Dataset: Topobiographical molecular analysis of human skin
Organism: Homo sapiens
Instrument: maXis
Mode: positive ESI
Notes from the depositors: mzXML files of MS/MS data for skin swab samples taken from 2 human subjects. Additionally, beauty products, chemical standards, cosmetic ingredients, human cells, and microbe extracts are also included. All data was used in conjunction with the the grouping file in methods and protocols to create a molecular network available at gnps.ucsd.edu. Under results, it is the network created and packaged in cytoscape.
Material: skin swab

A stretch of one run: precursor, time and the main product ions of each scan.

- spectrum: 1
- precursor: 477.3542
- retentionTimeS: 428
133.084  1499; 221.137  781; 373.209  995
460.329  743; 468.844  8501; 469.348  5693
469.847  2065; 471.323  5894; 471.825  2153
477.357  10000

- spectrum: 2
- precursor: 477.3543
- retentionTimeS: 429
133.086  1588; 370.732  878; 373.215  1348
460.330  972; 468.843  10000; 469.344  7451
469.841  2216; 471.325  6094; 471.822  2246
477.358  7056

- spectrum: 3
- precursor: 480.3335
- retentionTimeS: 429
371.232  3016; 373.712  2476; 468.844  8255
469.343  6003; 469.845  4222; 470.344  2382
471.321  10000; 471.824  5747; 477.357  7653
480.335  7876

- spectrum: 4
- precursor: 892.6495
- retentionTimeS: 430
117.090  202; 133.085  371; 177.110  238
241.249  165; 259.210  151; 285.279  252
795.530  211; 875.628  545; 876.636  408
892.655  10000

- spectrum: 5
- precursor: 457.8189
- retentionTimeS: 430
340.208  2720; 351.198  2382; 446.830  6484
447.334  5254; 447.834  3242; 449.309  10000
449.811  6299; 455.347  4224; 455.840  2703
457.823  9580

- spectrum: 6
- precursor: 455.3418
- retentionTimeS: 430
133.084  1775; 340.213  2236; 351.198  1830
438.319  1331; 446.830  10000; 447.331  5435
447.834  2292; 449.306  9355; 449.807  3882
455.345  7373

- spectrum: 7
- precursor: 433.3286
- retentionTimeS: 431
232.130  1666; 318.194  1578; 329.185  2852
416.311  1382; 424.817  8467; 425.320  5923
425.818  2150; 427.296  10000; 427.796  2720
433.330  2852

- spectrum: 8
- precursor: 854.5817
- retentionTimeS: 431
115.075  333; 191.072  222; 427.210  316
453.788  248; 554.936  231; 850.634  1606
851.527  504; 851.636  871; 852.621  282
854.589  10000

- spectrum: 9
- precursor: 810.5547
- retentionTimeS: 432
184.069  286; 229.802  206; 479.339  352
483.346  419; 789.587  382; 790.581  213
806.610  1513; 807.616  800; 808.605  397
810.561  10000

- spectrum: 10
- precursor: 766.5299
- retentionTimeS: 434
111.118  133; 135.092  133; 161.133  143
307.269  147; 449.300  256; 730.518  167
745.558  295; 762.586  1293; 763.589  501
766.534  10000

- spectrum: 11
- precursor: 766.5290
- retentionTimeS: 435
281.171  1349; 331.269  1405; 412.364  2190
443.362  1405; 503.372  1405; 747.271  1461
762.590  1517; 763.560  1742; 763.907  1517
766.539  10000

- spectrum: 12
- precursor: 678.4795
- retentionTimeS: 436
337.104  1282; 338.104  364; 349.180  161
365.135  3066; 366.139  993; 435.327  175
657.496  156; 674.533  525; 675.536  407
678.484  10000

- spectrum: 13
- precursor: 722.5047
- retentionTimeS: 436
107.084  992; 251.055  1071; 284.260  992
337.107  1507; 365.137  1825; 495.796  992
504.358  1071; 720.640  1032; 720.915  1032
722.509  10000

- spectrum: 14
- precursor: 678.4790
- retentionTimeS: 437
337.103  4757; 338.105  1457; 339.115  500
365.135  10000; 366.138  2314; 658.515  486
674.526  657; 675.443  557; 675.532  714
678.484  8601

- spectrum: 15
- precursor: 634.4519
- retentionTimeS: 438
151.059  538; 171.102  606; 283.260  785
429.318  538; 598.491  561; 600.463  583
614.478  852; 631.394  650; 631.502  650
634.454  10000

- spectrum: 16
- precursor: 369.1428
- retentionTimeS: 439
105.034  4373; 177.087  3796; 185.003  1390
203.025  1254; 269.068  1526; 275.077  949
334.741  949; 340.681  1085; 367.141  3086
369.145  10000

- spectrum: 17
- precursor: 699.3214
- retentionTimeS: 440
105.032  4104; 177.089  10000; 178.094  1581
337.103  4255; 338.106  1550; 377.195  9482
378.198  1732; 577.302  2006; 578.292  1550
695.416  1216

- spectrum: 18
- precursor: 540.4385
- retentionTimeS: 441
133.085  1959; 227.130  1043; 283.266  2290
285.278  1298; 327.198  3384; 329.304  2341
523.419  10000; 524.422  3816; 525.421  1323
540.443  7124

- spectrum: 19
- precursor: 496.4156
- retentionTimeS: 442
133.085  1447; 177.109  1266; 201.184  868
283.173  4341; 283.260  922; 285.279  1519
414.328  1338; 479.392  10000; 480.392  2170
496.420  3418

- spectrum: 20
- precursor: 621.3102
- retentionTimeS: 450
105.032  1226; 123.045  825; 233.077  698
283.263  1078; 377.197  656; 378.196  761
394.278  761; 417.192  1543; 448.737  1057
621.313  10000

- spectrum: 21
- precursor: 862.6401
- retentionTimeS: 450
133.083  818; 173.111  575; 185.117  597
197.152  686; 505.297  575; 515.335  531
843.034  531; 845.624  1217; 846.602  1350
862.647  10000

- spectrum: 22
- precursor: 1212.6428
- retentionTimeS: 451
177.090  5601; 201.111  8398; 255.157  1700
273.169  1851; 377.194  3601; 401.217  4600
402.221  1575; 745.340  1851; 842.422  1500
1212.657  10000

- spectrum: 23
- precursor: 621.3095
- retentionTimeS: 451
123.045  1015; 177.090  950; 233.075  1382
283.261  1490; 377.190  1317; 379.202  821
411.358  1037; 417.186  972; 619.420  670
621.316  10000

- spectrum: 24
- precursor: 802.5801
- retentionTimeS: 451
251.045  4355; 252.048  4019; 283.263  3958
391.200  1565; 392.202  4111; 408.208  1320
413.182  10000; 414.185  3037; 454.212  1288
802.584  4417

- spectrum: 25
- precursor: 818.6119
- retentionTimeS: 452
141.174  641; 251.037  621; 288.252  561
365.136  681; 477.283  621; 481.273  701
801.592  962; 802.598  701; 816.463  581
818.619  10000

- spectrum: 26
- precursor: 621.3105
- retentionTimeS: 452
120.993  859; 128.063  790; 169.041  859
173.058  1065; 233.076  1134; 255.212  1168
280.257  859; 281.140  825; 583.453  859
621.314  10000

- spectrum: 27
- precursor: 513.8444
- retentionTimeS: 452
309.277  10000; 310.278  3831; 435.367  2742
502.859  3267; 503.357  2703; 505.337  3267
505.837  3669; 511.373  9839; 511.874  5283
513.849  7744

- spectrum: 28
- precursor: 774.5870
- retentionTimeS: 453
133.085  637; 309.194  333; 337.101  364
457.345  353; 547.326  384; 677.467  404
729.793  323; 757.564  1637; 758.568  899
774.592  10000

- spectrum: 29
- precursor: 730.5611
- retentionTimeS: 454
121.101  433; 221.136  452; 265.170  414
337.105  1981; 338.109  490; 397.234  394
503.305  567; 713.539  1597; 714.538  673
730.565  10000

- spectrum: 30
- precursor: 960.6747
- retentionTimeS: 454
133.084  885; 189.087  563; 228.135  563
309.278  7202; 310.283  1952; 311.281  604
603.313  986; 943.650  1409; 957.640  684
960.682  10000

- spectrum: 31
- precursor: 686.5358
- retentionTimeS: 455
133.086  757; 177.113  719; 299.294  575
375.284  547; 459.274  422; 589.429  988
669.512  2751; 670.519  1026; 671.522  978
686.541  10000

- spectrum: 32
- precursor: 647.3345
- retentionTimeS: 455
146.101  381; 195.056  426; 221.131  392
239.081  437; 337.102  1367; 483.364  426
527.391  1670; 528.399  572; 567.376  403
647.341  10000

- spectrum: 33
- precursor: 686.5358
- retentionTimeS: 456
133.086  986; 239.083  963; 287.149  798
571.414  1996; 589.429  10000; 590.432  2183
591.424  1292; 605.396  1033; 669.510  1315
686.539  6152

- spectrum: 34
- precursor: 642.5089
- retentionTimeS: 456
177.109  690; 299.292  632; 309.182  705
415.249  1190; 527.388  1101; 625.487  3628
626.491  2878; 628.502  749; 636.951  822
642.513  10000

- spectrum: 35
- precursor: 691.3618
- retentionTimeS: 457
239.085  562; 243.116  528; 395.280  427
571.417  2369; 572.422  711; 573.421  461
590.432  704; 591.428  420; 611.470  569
691.367  10000

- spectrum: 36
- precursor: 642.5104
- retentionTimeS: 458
137.130  1239; 250.119  1182; 251.049  1182
415.253  1182; 455.339  1671; 625.482  2566
627.481  1182; 636.950  1095; 639.443  1095
642.512  10000

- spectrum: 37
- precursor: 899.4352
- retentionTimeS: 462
105.065  1676; 111.077  653; 123.082  847
177.146  10000; 178.148  1323; 377.314  5059
378.316  965; 577.483  2747; 578.484  1394
777.650  1306

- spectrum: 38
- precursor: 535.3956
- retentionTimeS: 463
124.081  963; 133.082  1598; 177.110  779
333.193  779; 471.199  779; 526.884  6025
527.388  3013; 529.362  1721; 529.863  881
535.399  10000

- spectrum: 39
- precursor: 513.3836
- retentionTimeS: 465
313.267  1848; 481.347  3118; 482.348  1247
499.354  1158; 504.875  7773; 505.374  2673
505.877  1804; 507.351  2405; 507.855  1225
513.385  10000

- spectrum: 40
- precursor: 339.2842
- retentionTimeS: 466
163.076  414; 248.244  369; 321.274  313
337.103  10000; 339.285  9131

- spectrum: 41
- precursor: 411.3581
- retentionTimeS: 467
110.101  268; 135.079  468; 145.101  392
148.086  287; 149.061  344; 149.130  382
285.181  277; 396.410  306; 409.333  306
411.359  10000

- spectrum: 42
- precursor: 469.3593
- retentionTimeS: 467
133.085  1277; 340.206  1078; 340.711  1098
349.223  1298; 351.202  1198; 460.845  10000
461.347  6030; 463.323  6748; 463.825  3433
469.357  7563

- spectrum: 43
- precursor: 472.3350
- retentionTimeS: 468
460.848  4307; 461.343  2742; 461.848  2800
463.325  10000; 463.823  3523; 464.324  3223
469.360  2350; 469.854  2952; 470.358  2742
472.338  3403

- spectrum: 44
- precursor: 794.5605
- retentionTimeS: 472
310.280  359; 385.238  586; 386.238  395
790.614  1340; 791.524  778; 791.620  658
792.528  479; 792.612  431; 792.935  467
794.567  10000

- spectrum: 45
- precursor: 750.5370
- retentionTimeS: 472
133.085  227; 161.102  227; 365.134  344
397.236  247; 729.561  273; 746.586  1046
747.476  279; 747.592  689; 748.589  383
750.543  10000

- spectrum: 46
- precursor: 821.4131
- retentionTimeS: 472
105.031  1385; 177.090  1476; 295.158  1265
345.130  1265; 365.130  1175; 411.364  2561
599.277  2410; 617.290  1295; 818.501  1235
821.419  10000

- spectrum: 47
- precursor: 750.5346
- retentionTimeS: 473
241.138  245; 269.722  195; 337.100  535
386.238  271; 729.555  397; 730.561  390
746.588  1762; 747.501  340; 747.585  976
750.541  10000

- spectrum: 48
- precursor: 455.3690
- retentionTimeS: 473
109.099  977; 125.092  953; 173.150  1024
239.236  1488; 313.271  814; 361.329  2534
362.324  1186; 452.316  837; 453.337  1024
455.371  10000

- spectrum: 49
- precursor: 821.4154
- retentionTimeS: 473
177.093  885; 345.132  938; 411.366  911
417.184  938; 463.263  1019; 578.298  1260
599.280  1903; 600.286  1153; 617.291  1555
821.420  10000

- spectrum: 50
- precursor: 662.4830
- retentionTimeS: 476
108.089  275; 564.971  308; 642.520  418
658.528  814; 659.462  495; 659.538  660
660.383  330; 660.549  374; 660.603  352
662.487  10000

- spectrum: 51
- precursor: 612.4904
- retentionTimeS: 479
117.087  1686; 123.080  2040; 177.111  1686
283.180  1569; 313.306  1569; 371.225  1608
425.333  2079; 579.428  1725; 595.476  10000
596.479  3805

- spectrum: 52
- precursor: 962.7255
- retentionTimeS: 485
249.156  452; 273.172  569; 495.415  469
505.341  553; 523.367  452; 529.272  687
537.354  469; 539.388  586; 945.706  569
962.733  10000

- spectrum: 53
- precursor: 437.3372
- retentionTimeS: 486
107.085  903; 119.053  431; 121.100  667
123.112  528; 135.080  486; 161.132  695
173.130  667; 419.372  1819; 421.355  597
437.339  10000

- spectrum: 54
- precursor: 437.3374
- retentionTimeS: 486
121.098  248; 133.098  241; 159.113  248
163.148  260; 185.128  356; 195.120  470
197.130  286; 213.128  241; 420.379  324
437.341  10000

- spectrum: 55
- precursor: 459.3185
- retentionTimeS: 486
119.085  664; 143.072  557; 163.077  792
286.264  621; 415.343  771; 423.347  1113
427.346  985; 445.360  707; 457.310  750
459.321  10000

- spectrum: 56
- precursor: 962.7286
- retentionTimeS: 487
289.231  833; 295.076  726; 295.117  672
337.106  779; 523.367  806; 529.276  779
664.410  726; 959.673  726; 960.637  779
962.738  10000

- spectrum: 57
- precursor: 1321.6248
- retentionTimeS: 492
177.090  550; 377.193  580; 745.340  343
799.386  308; 999.488  293; 1000.496  298
1316.686  283; 1317.677  671; 1318.680  313
1321.634  10000

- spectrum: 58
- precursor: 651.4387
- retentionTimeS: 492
139.109  898; 337.104  7554; 338.107  1672
481.360  1238; 573.418  929; 612.453  1053
637.475  1022; 639.919  898; 649.435  2446
651.439  10000

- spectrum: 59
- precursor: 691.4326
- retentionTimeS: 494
209.076  977; 227.127  767; 397.219  759
415.228  549; 471.365  493; 483.364  1058
484.372  525; 653.458  638; 689.460  493
691.438  10000

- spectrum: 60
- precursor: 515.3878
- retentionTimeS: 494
135.078  438; 161.118  454; 177.093  1044
178.094  505; 185.133  471; 219.121  438
386.191  404; 399.256  454; 411.315  404
515.390  10000
